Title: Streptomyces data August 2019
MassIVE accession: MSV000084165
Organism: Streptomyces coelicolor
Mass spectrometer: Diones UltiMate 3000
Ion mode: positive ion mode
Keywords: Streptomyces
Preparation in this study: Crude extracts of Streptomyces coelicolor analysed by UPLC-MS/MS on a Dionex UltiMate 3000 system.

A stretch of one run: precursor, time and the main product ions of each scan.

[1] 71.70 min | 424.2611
162.0789|41; 177.0660|19; 189.0658|15; 205.0608|29; 350.1866|37;
391.2627|19; 392.2325|40; 406.2478|39; 407.2593|51; 424.2601|100

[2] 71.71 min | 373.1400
288.0812|23; 290.0960|14; 304.1118|42; 308.0705|24; 318.0916|11;
326.0803|20; 332.1069|100; 335.0941|33; 350.1174|44; 368.1272|11

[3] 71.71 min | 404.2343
317.1434|2; 330.1591|2; 335.1529|25; 346.1543|2; 353.1634|12;
372.2079|2; 373.2149|50; 389.2101|17; 404.2334|100

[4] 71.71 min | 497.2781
161.0709|17; 162.0785|12; 175.0867|11; 176.0588|8; 177.0659|100;
191.0821|7; 376.2388|15; 380.2699|13; 392.2318|6; 408.2650|92

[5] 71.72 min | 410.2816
163.0503|2; 240.1131|57; 252.1134|6; 265.1212|3; 364.2384|14;
377.2465|2; 392.2321|17; 392.2713|100; 410.2817|68

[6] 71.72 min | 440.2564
162.0789|6; 175.0867|17; 177.0660|13; 380.2326|5; 392.2336|8;
406.2493|12; 407.2570|100; 408.2183|6; 422.2441|19; 440.2547|15

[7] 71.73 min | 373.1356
288.0804|23; 290.0968|14; 304.1118|42; 308.0710|23; 318.0920|10;
326.0813|19; 332.1070|100; 335.0937|30; 350.1173|40; 368.1292|14

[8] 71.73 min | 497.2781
161.0711|19; 162.0789|14; 175.0868|10; 176.0585|8; 177.0659|100;
376.2382|18; 380.2697|13; 384.1914|7; 407.2563|6; 408.2650|85

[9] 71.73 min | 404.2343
317.1408|4; 330.1609|3; 335.1528|29; 346.1535|2; 353.1632|13;
363.1483|1; 372.2082|3; 373.2146|51; 389.2094|19; 404.2333|100

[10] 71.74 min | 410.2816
163.0501|2; 240.1131|56; 252.1132|5; 265.1202|2; 364.2379|13;
377.2440|2; 378.2460|2; 392.2321|16; 392.2714|100; 410.2817|68

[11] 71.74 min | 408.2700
161.0711|33; 175.0868|4; 268.1083|3; 319.1680|3; 351.1937|2;
376.2384|63; 377.2449|2; 391.2372|5; 393.2411|8; 408.2649|100

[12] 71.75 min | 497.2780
161.0712|18; 162.0782|14; 175.0868|11; 176.0584|7; 177.0659|100;
191.0822|6; 376.2388|19; 380.2707|13; 408.2647|88; 424.2611|7

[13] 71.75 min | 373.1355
288.0812|20; 290.0965|18; 304.1117|38; 308.0710|15; 318.0915|9;
326.0817|18; 332.1069|100; 335.0938|32; 350.1176|42; 368.1295|12

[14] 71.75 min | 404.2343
317.1453|3; 330.1592|4; 335.1527|33; 346.1543|1; 353.1636|15;
363.1480|1; 372.2081|3; 373.2146|51; 389.2095|20; 404.2333|100

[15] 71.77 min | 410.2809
163.0505|2; 240.1131|58; 252.1131|6; 265.1198|2; 364.2376|13;
378.2438|2; 392.2322|15; 392.2713|100; 410.2816|65

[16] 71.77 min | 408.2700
161.0710|36; 175.0865|4; 268.1075|3; 319.1677|3; 351.1935|1;
376.2382|61; 377.2444|1; 391.2371|4; 393.2402|7; 408.2647|100

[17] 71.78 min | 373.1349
288.0808|25; 290.0609|7; 290.0966|18; 304.1116|37; 308.0710|18;
326.0815|19; 332.1068|100; 335.0936|29; 350.1172|45; 368.1283|10

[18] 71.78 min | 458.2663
162.0787|17; 177.0659|15; 178.0736|12; 350.1871|13; 353.1256|11;
392.2708|100; 407.2582|16; 423.2501|16; 425.2681|21; 435.0774|15

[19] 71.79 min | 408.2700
161.0710|34; 175.0866|4; 268.1082|3; 319.1693|2; 351.1940|2;
376.2383|60; 380.2700|2; 391.2375|4; 393.2406|8; 408.2646|100

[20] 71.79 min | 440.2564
162.0789|8; 175.0866|6; 177.0659|12; 299.2584|9; 380.2357|5;
392.2341|8; 406.2494|13; 407.2570|100; 422.2445|11; 440.2547|14

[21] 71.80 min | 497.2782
161.0712|20; 162.0791|14; 175.0868|8; 177.0659|100; 191.0818|7;
376.2391|18; 380.2695|16; 384.1917|6; 407.2592|6; 408.2650|82

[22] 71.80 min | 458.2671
162.0787|13; 177.0663|10; 353.1237|10; 366.1834|11; 392.2708|100;
397.0262|10; 407.2586|13; 423.2531|14; 425.2698|16; 435.0776|13

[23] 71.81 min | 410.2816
240.1132|56; 252.1136|6; 265.1209|3; 364.2377|10; 378.2409|2;
392.2322|14; 392.2708|100; 395.2555|2; 410.2816|68

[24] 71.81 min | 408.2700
161.0710|35; 175.0869|4; 268.1082|2; 319.1696|3; 351.1946|1;
376.2382|60; 377.2458|1; 391.2379|5; 393.2399|7; 408.2646|100

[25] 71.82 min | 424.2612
162.0789|47; 177.0660|20; 205.0609|29; 217.1337|12; 350.1858|45;
391.2633|14; 392.2325|42; 406.2467|33; 407.2599|45; 424.2595|100

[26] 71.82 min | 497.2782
161.0709|20; 162.0788|16; 175.0864|11; 176.0579|10; 177.0660|100;
191.0818|8; 376.2370|15; 380.2697|14; 384.1920|7; 408.2650|83

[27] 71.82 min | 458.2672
162.0785|18; 177.0662|11; 178.0741|12; 350.1863|10; 353.1256|14;
366.1825|11; 392.2708|100; 407.2589|14; 423.2559|14; 425.2694|21

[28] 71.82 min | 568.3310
236.0820|5; 319.1184|15; 320.1273|7; 492.2904|6; 493.2961|17;
501.2861|31; 509.2901|9; 519.2767|37; 536.3024|100; 568.3276|11

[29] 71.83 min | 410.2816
240.1130|56; 252.1129|5; 265.1199|2; 364.2381|10; 378.2460|2;
392.2321|15; 392.2707|100; 410.2814|68

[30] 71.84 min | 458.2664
162.0790|18; 177.0656|13; 178.0734|16; 353.1263|11; 366.1805|14;
392.2710|100; 407.2576|15; 423.2515|15; 425.2682|19; 435.0783|13

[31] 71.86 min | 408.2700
161.0710|37; 175.0865|4; 268.1078|2; 319.1687|2; 351.1941|2;
376.2381|61; 380.2697|2; 391.2373|5; 393.2400|8; 408.2647|100

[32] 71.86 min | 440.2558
162.0788|7; 177.0659|13; 299.2579|12; 350.1850|5; 392.2349|6;
406.2501|13; 407.2567|100; 408.2202|6; 422.2441|14; 440.2549|14

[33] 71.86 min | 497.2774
161.0706|21; 162.0788|14; 175.0870|10; 176.0584|11; 177.0659|100;
191.0822|6; 376.2390|18; 380.2696|14; 384.1895|9; 408.2651|90

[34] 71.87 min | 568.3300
212.0827|6; 319.1189|11; 320.1274|9; 492.2878|8; 493.2970|14;
501.2869|28; 509.2957|5; 519.2756|40; 536.3019|100; 568.3276|12

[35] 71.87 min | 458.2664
162.0793|16; 177.0665|11; 191.0814|10; 350.1851|13; 353.1272|9;
366.1812|11; 392.2706|100; 407.2587|16; 423.2514|12; 425.2675|25

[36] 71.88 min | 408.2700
161.0711|38; 175.0863|4; 268.1084|3; 319.1692|3; 351.1936|2;
376.2382|63; 377.2461|2; 391.2379|5; 393.2407|8; 408.2647|100

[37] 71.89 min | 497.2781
161.0705|20; 162.0789|13; 175.0866|9; 176.0585|9; 177.0660|100;
191.0821|8; 376.2374|14; 380.2702|8; 392.2338|7; 408.2650|80

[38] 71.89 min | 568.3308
319.1193|12; 320.1277|8; 325.2281|6; 492.2908|7; 493.2958|18;
501.2858|31; 509.2939|6; 519.2756|37; 536.3018|100; 568.3288|9

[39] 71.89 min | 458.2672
162.0789|16; 177.0658|12; 178.0741|12; 191.0822|9; 350.1865|13;
366.1809|13; 392.2708|100; 407.2585|14; 423.2520|14; 425.2679|19

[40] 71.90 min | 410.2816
240.1131|55; 252.1131|6; 254.0922|3; 265.1212|3; 364.2383|9;
377.2443|2; 378.2442|2; 392.2326|13; 392.2715|100; 410.2820|68

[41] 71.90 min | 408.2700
161.0710|33; 175.0865|4; 268.1077|2; 319.1674|2; 351.1942|2;
359.2122|1; 376.2383|59; 391.2398|5; 393.2398|7; 408.2646|100

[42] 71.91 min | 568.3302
319.1185|14; 320.1266|7; 325.2273|6; 492.2903|6; 493.2965|15;
501.2863|30; 509.2916|7; 519.2757|39; 536.3018|100; 568.3276|10

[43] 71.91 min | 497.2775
161.0710|21; 162.0790|14; 175.0871|9; 176.0581|9; 177.0659|100;
191.0813|7; 376.2378|18; 380.2692|12; 407.2558|7; 408.2654|81

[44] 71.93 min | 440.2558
162.0785|6; 177.0657|12; 299.2576|11; 350.1843|6; 392.2328|6;
406.2494|14; 407.2568|100; 408.2195|6; 422.2431|14; 440.2549|14

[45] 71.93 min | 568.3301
212.0827|7; 319.1176|13; 320.1271|9; 492.2848|8; 493.2969|19;
501.2869|29; 509.2910|6; 519.2753|37; 536.3022|100; 568.3261|10

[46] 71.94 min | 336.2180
124.0397|6; 136.0394|9; 150.0551|4; 154.0500|10; 181.1588|4;
196.0604|10; 248.2006|10; 276.1958|100; 322.2005|4; 336.2165|42

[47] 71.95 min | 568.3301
212.0813|8; 319.1178|10; 320.1260|7; 492.2872|7; 493.2975|19;
501.2868|33; 509.2924|7; 519.2753|35; 536.3022|100; 568.3261|8

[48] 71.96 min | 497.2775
161.0709|19; 162.0794|12; 175.0865|11; 176.0595|8; 177.0659|100;
191.0821|6; 376.2378|13; 380.2693|14; 384.1933|6; 408.2652|74

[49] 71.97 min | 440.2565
162.0789|6; 177.0659|13; 299.2580|8; 380.2344|6; 392.2325|6;
406.2495|13; 407.2569|100; 408.2197|6; 422.2443|14; 440.2537|13

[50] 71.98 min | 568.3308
290.0924|6; 319.1192|12; 320.1261|10; 492.2898|7; 493.2982|20;
501.2864|29; 509.2897|5; 519.2761|40; 536.3019|100; 568.3275|9

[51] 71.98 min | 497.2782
161.0710|16; 162.0791|14; 175.0877|9; 176.0583|9; 177.0660|100;
178.0739|3; 191.0820|8; 376.2385|22; 380.2727|13; 408.2646|94

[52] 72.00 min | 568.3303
212.0825|6; 319.1201|12; 320.1262|8; 492.2896|6; 493.2952|16;
501.2867|32; 509.2921|6; 519.2759|38; 536.3019|100; 568.3318|8

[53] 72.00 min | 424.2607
162.0789|30; 177.0658|24; 189.0655|14; 205.0608|25; 350.1856|34;
391.2625|18; 392.2332|38; 406.2441|32; 407.2600|42; 424.2597|100

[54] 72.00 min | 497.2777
161.0709|16; 162.0791|10; 175.0870|7; 176.0584|9; 177.0659|100;
191.0821|4; 376.2385|18; 380.2713|14; 384.1907|4; 408.2650|75

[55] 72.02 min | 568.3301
212.0816|6; 319.1196|13; 320.1267|8; 492.2891|9; 493.2975|17;
501.2854|29; 509.2907|7; 519.2756|39; 536.3022|100; 568.3272|9

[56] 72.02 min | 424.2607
162.0788|41; 177.0655|16; 189.0662|13; 205.0610|24; 350.1864|30;
391.2606|14; 392.2323|41; 406.2446|35; 407.2601|45; 424.2597|100

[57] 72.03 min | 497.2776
161.0709|17; 162.0790|12; 175.0870|7; 176.0583|10; 177.0660|100;
191.0821|7; 376.2371|16; 380.2708|11; 384.1923|4; 408.2650|75

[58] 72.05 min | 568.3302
212.0825|6; 319.1190|11; 320.1284|7; 492.2884|7; 493.2973|18;
501.2863|28; 509.2907|6; 519.2761|39; 536.3024|100; 568.3289|10

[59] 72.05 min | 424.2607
162.0789|35; 177.0655|21; 189.0664|12; 205.0609|26; 350.1872|30;
391.2630|17; 392.2333|43; 406.2449|31; 407.2598|42; 424.2597|100

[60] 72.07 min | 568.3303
212.0818|6; 319.1194|13; 320.1282|6; 487.2466|6; 492.2891|9;
493.2968|19; 501.2861|33; 519.2756|40; 536.3022|100; 568.3306|8

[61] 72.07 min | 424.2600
162.0790|36; 177.0658|22; 205.0608|25; 242.0920|11; 350.1862|39;
391.2625|14; 392.2330|40; 406.2430|31; 407.2599|40; 424.2594|100

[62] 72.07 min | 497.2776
161.0712|15; 162.0792|10; 175.0873|9; 176.0582|8; 177.0660|100;
191.0816|6; 376.2375|16; 380.2685|10; 392.2315|7; 408.2651|85

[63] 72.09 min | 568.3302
212.0822|6; 319.1200|13; 320.1270|8; 492.2892|8; 493.2969|18;
501.2866|28; 509.2906|6; 519.2762|40; 536.3024|100; 568.3270|10

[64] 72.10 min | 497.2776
161.0708|18; 162.0785|13; 175.0864|13; 176.0586|9; 177.0660|100;
191.0816|7; 376.2381|15; 380.2705|11; 408.2654|80; 424.2601|4

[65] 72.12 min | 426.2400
177.0670|5; 219.1138|4; 228.0775|5; 243.1006|10; 253.0865|4;
362.2203|6; 380.2328|18; 390.2181|4; 408.2271|100; 409.2354|9

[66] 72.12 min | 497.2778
161.0710|15; 162.0790|12; 175.0874|7; 176.0586|7; 177.0661|100;
376.2392|19; 380.2693|11; 384.1907|4; 392.2314|6; 408.2657|80

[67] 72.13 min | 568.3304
212.0818|6; 290.0921|6; 319.1192|14; 320.1267|9; 492.2896|7;
493.2975|19; 501.2867|31; 519.2760|43; 536.3026|100; 568.3281|9

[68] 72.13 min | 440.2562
162.0789|7; 177.0658|11; 299.2582|10; 363.2335|7; 380.2357|7;
392.2307|7; 406.2495|11; 407.2571|100; 422.2430|16; 440.2545|22

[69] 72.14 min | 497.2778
161.0712|15; 162.0789|10; 175.0867|13; 176.0585|8; 177.0660|100;
191.0824|8; 376.2377|15; 380.2698|15; 407.2589|6; 408.2654|74

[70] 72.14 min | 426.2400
177.0661|9; 228.0768|6; 243.1011|11; 253.0841|4; 362.2230|5;
366.2166|5; 380.2330|17; 390.2155|5; 408.2273|100; 409.2357|8

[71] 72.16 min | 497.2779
150.0555|4; 161.0710|14; 162.0789|13; 175.0867|11; 176.0582|13;
177.0659|100; 376.2391|22; 380.2704|14; 407.2547|5; 408.2652|87

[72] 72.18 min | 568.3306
212.0818|6; 319.1190|11; 320.1269|8; 492.2889|6; 493.2972|19;
501.2864|29; 509.2932|7; 519.2758|37; 536.3022|100; 568.3290|9

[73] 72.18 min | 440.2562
175.0867|10; 177.0660|13; 299.2582|8; 363.2325|7; 380.2348|8;
406.2508|14; 407.2570|100; 408.2216|7; 422.2437|14; 440.2546|28

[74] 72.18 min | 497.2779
150.0556|4; 161.0714|16; 162.0788|13; 175.0866|12; 176.0584|8;
177.0661|100; 376.2370|19; 380.2692|14; 392.2309|4; 408.2648|78

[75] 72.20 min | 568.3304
212.0823|7; 319.1185|15; 320.1270|7; 492.2899|8; 493.2964|19;
501.2866|31; 509.2904|9; 519.2758|40; 536.3025|100; 568.3292|9

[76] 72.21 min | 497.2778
161.0709|22; 162.0791|12; 175.0870|10; 176.0586|10; 177.0659|100;
376.2379|18; 380.2685|14; 384.1909|5; 407.2569|5; 408.2654|87

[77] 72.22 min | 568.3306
212.0820|7; 319.1190|11; 320.1270|8; 492.2899|7; 493.2971|19;
501.2863|29; 509.2928|6; 519.2759|41; 536.3022|100; 568.3288|11

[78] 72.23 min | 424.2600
162.0789|36; 177.0658|22; 205.0609|27; 350.1868|36; 391.2629|15;
392.2332|46; 406.2419|33; 406.2883|17; 407.2596|45; 424.2596|100

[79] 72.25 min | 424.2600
162.0789|43; 177.0660|22; 205.0608|25; 350.1861|31; 391.2623|18;
392.2327|44; 406.2397|29; 406.2867|24; 407.2608|44; 424.2599|100

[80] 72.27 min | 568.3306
212.0819|7; 319.1192|12; 320.1266|8; 492.2876|7; 493.2974|19;
501.2864|28; 509.2913|7; 519.2760|41; 536.3022|100; 568.3287|10

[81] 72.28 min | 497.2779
150.0556|4; 161.0703|18; 162.0789|13; 175.0868|10; 176.0584|5;
177.0660|100; 376.2375|16; 380.2696|12; 408.2650|79; 424.2574|4

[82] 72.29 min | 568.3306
212.0824|6; 319.1190|14; 320.1267|9; 492.2888|8; 493.2978|20;
501.2865|28; 509.2907|6; 519.2759|41; 536.3022|100; 568.3288|8

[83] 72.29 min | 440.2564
162.0789|7; 175.0866|15; 177.0659|12; 352.2387|8; 380.2341|13;
406.2486|14; 407.2570|100; 408.2253|14; 422.2424|17; 440.2543|42

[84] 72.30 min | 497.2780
161.0709|22; 162.0790|12; 175.0868|16; 176.0583|9; 177.0661|100;
178.0742|4; 376.2393|13; 380.2698|12; 392.2721|4; 408.2654|74

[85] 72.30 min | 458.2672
162.0791|16; 167.0816|45; 177.0666|14; 178.0746|12; 191.0817|12;
366.1807|11; 392.2702|100; 408.2277|11; 423.2498|11; 425.2682|15

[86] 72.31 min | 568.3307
212.0822|6; 319.1194|12; 320.1265|9; 492.2886|8; 493.2979|19;
501.2868|30; 509.2910|6; 519.2759|39; 536.3023|100; 568.3289|9

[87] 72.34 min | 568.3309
319.1189|12; 320.1267|6; 325.2292|5; 492.2905|6; 493.2977|18;
501.2862|29; 509.2919|6; 519.2759|39; 536.3022|100; 568.3290|9

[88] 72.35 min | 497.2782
161.0715|16; 162.0789|15; 175.0883|8; 176.0587|10; 177.0659|100;
191.0829|8; 376.2381|17; 380.2710|10; 392.2320|5; 408.2658|81

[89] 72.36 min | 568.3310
212.0817|5; 319.1190|11; 320.1266|8; 492.2888|7; 493.2971|21;
501.2862|30; 509.2904|6; 519.2759|38; 536.3021|100; 568.3293|8

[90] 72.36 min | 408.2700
161.0710|31; 175.0868|7; 268.1082|3; 319.1686|2; 376.2383|60;
391.2384|5; 393.2396|8; 399.2600|3; 399.7515|3; 408.2650|100

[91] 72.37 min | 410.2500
240.1135|19; 364.2380|37; 365.2220|17; 367.2388|5; 378.2484|6;
392.2327|100; 392.2716|20

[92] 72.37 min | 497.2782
150.0550|4; 161.0713|14; 162.0788|16; 175.0870|9; 176.0582|8;
177.0660|100; 376.2390|16; 380.2688|9; 392.2339|4; 408.2651|86

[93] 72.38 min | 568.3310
212.0819|6; 319.1190|13; 320.1269|8; 487.2505|6; 492.2889|8;
493.2965|19; 501.2867|29; 519.2758|39; 536.3024|100; 568.3307|8

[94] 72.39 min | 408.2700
161.0711|36; 175.0869|7; 248.2015|2; 268.1077|3; 319.1690|2;
376.2382|61; 391.2398|3; 393.2406|8; 399.7513|5; 408.2647|100

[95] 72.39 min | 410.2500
163.0505|3; 240.1129|15; 364.2378|34; 365.2230|13; 367.2392|4;
378.2471|5; 392.2328|100; 392.2706|16

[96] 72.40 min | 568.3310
319.1194|11; 320.1263|8; 325.2270|5; 487.2492|5; 492.2894|7;
493.2973|19; 501.2861|28; 519.2759|38; 536.3022|100; 568.3294|9

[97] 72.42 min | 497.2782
161.0705|18; 162.0787|9; 175.0867|12; 176.0586|8; 177.0659|100;
351.1973|4; 376.2383|13; 380.2704|12; 384.1916|5; 408.2646|76

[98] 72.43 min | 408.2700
161.0710|33; 175.0868|8; 248.2007|2; 319.1689|3; 376.2383|60;
391.2372|5; 393.2404|8; 399.2591|3; 399.7512|7; 408.2645|100

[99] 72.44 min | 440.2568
162.0789|10; 177.0659|14; 299.2581|60; 380.2345|8; 392.2293|7;
406.2500|15; 407.2569|100; 408.2275|9; 422.2411|12; 440.2509|16

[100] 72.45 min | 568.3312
212.0821|6; 319.1189|12; 320.1268|8; 492.2894|8; 493.2973|19;
501.2861|29; 509.2914|7; 519.2757|43; 536.3022|100; 568.3284|10
